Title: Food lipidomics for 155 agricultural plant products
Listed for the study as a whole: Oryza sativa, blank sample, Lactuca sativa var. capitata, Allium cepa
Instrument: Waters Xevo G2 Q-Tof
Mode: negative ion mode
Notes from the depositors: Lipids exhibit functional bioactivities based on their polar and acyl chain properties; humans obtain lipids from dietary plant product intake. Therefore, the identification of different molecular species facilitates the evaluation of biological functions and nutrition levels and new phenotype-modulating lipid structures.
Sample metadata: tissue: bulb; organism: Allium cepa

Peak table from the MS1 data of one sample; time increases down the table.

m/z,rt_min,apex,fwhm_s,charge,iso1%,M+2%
339.198,1.76,5.6e2,1,-,-,-
255.822,1.76,4.9e2,6,-,-,-
178.974,1.76,3.5e2,2,-,-,-
691.436,1.76,2.8e2,2,-,-,-
220.849,1.77,1.9e2,7,-,-,-
137.005,1.77,2.2e2,4,-,-,-
169.874,1.77,2.1e2,3,-,-,-
263.894,1.78,5.6e2,4,-,-,-
210.949,1.78,3.5e2,2,-,-,-
597.304,1.79,3.2e2,3,-,-,-
179.841,1.81,3.0e2,3,-,-,-
189.858,1.81,2.5e2,5,-,-,-
195.812,1.83,5.6e2,4,-,-,-
305.936,1.83,1.8e2,2,-,-,-
199.805,1.84,3.4e2,7,-,-,-
691.443,1.84,2.7e2,5,-,-,-
341.917,1.84,1.8e2,3,-,-,-
320.719,1.85,6.2e2,2,-,-,-
670.449,1.85,3.2e2,8,-,-,-
182.838,1.85,2.0e2,2,-,-,-
197.810,1.85,5.9e2,7,-,-,-
137.010,1.85,2.9e2,3,-,-,-
162.838,1.86,5.2e2,2,-,-,-
303.937,1.86,3.7e2,2,-,-,-
259.817,1.86,2.4e2,2,-,-,-
322.717,1.87,4.0e2,3,-,-,-
223.838,1.87,2.3e2,2,-,-,-
159.979,1.87,3.9e2,2,-,-,-
252.996,1.87,3.2e2,1,-,-,-
691.430,1.87,5.4e2,2,-,-,-
255.820,1.87,4.5e2,4,-,-,-
106.041,1.87,1.8e2,4,-,-,-
136.862,1.88,3.2e2,2,-,-,-
263.890,1.88,4.9e2,3,-,-,-
107.026,1.88,2.3e2,2,-,-,-
388.316,1.88,2.2e2,2,-,-,-
299.860,1.89,2.1e2,2,-,-,-
692.433,1.89,3.0e2,3,-,-,-
109.034,1.89,2.5e2,2,-,-,-
124.051,1.89,1.9e2,2,-,-,-
123.057,1.90,2.1e2,1,-,-,-
142.881,1.91,2.0e2,3,-,-,-
257.821,1.92,6.0e2,1,-,-,-
182.832,1.92,1.9e2,5,-,-,-
305.936,1.92,3.1e2,2,-,-,-
669.442,1.92,6.6e2,2,1,53,-
197.806,1.92,5.3e2,6,-,-,-
485.293,1.92,3.3e2,1,-,-,-
299.866,1.93,3.0e2,2,-,-,-
693.437,1.93,5.7e2,1,-,-,-
199.809,1.94,4.0e2,4,-,-,-
132.871,1.95,2.8e2,3,-,-,-
255.822,1.95,5.6e2,6,-,-,-
127.052,1.95,1.8e2,4,-,-,-
162.840,1.96,3.8e2,5,-,-,-
134.865,1.96,2.9e2,3,-,-,-
320.715,1.97,4.0e2,6,-,-,-
263.886,1.97,2.8e2,2,-,-,-
223.838,1.98,2.0e2,3,-,-,-
195.814,1.99,4.3e2,2,-,-,-
137.010,1.99,3.6e2,3,-,-,-
322.715,2.00,4.6e2,6,-,-,-
195.807,2.00,4.4e2,3,-,-,-
144.878,2.00,4.1e2,2,-,-,-
324.713,2.00,2.7e2,3,-,-,-
297.876,2.00,1.8e2,2,-,-,-
691.433,2.00,4.5e2,4,-,-,-
297.866,2.00,2.7e2,4,-,-,-
263.889,2.02,4.4e2,4,-,-,-
692.446,2.02,2.2e2,5,-,-,-
162.839,2.03,3.2e2,2,-,-,-
305.937,2.03,2.0e2,2,-,-,-
670.456,2.04,4.1e2,2,-,-,-
144.880,2.06,4.3e2,6,-,-,-
132.866,2.07,3.3e2,2,-,-,-
305.936,2.07,1.9e2,1,-,-,-
217.848,2.07,2.5e2,1,-,-,-
414.315,2.07,3.5e2,1,-,-,-
109.040,2.08,6.3e2,3,-,-,-
257.819,2.09,5.3e2,10,-,-,-
322.712,2.09,3.4e2,5,-,-,-
164.837,2.09,2.6e2,2,-,-,-
123.056,2.09,2.5e2,3,-,-,-
142.880,2.09,1.8e2,2,-,-,-
137.009,2.09,4.1e2,2,-,-,-
297.868,2.09,2.9e2,3,-,-,-
693.448,2.09,3.4e2,4,-,-,-
691.439,2.10,3.2e2,5,1,62,-
671.472,2.10,2.0e2,1,-,-,-
167.875,2.10,2.8e2,1,-,-,-
195.810,2.11,6.6e2,4,-,-,-
134.035,2.11,1.9e2,4,-,-,-
255.818,2.12,6.2e2,3,-,-,-
158.975,2.12,5.7e2,3,-,-,-
670.445,2.13,3.8e2,3,-,-,-
678.351,2.13,2.6e2,3,-,-,-
223.839,2.13,2.5e2,3,-,-,-
762.258,2.14,2.7e2,4,-,-,-
602.349,2.15,4.2e2,3,-,-,-
174.954,2.15,3.5e2,3,-,-,-
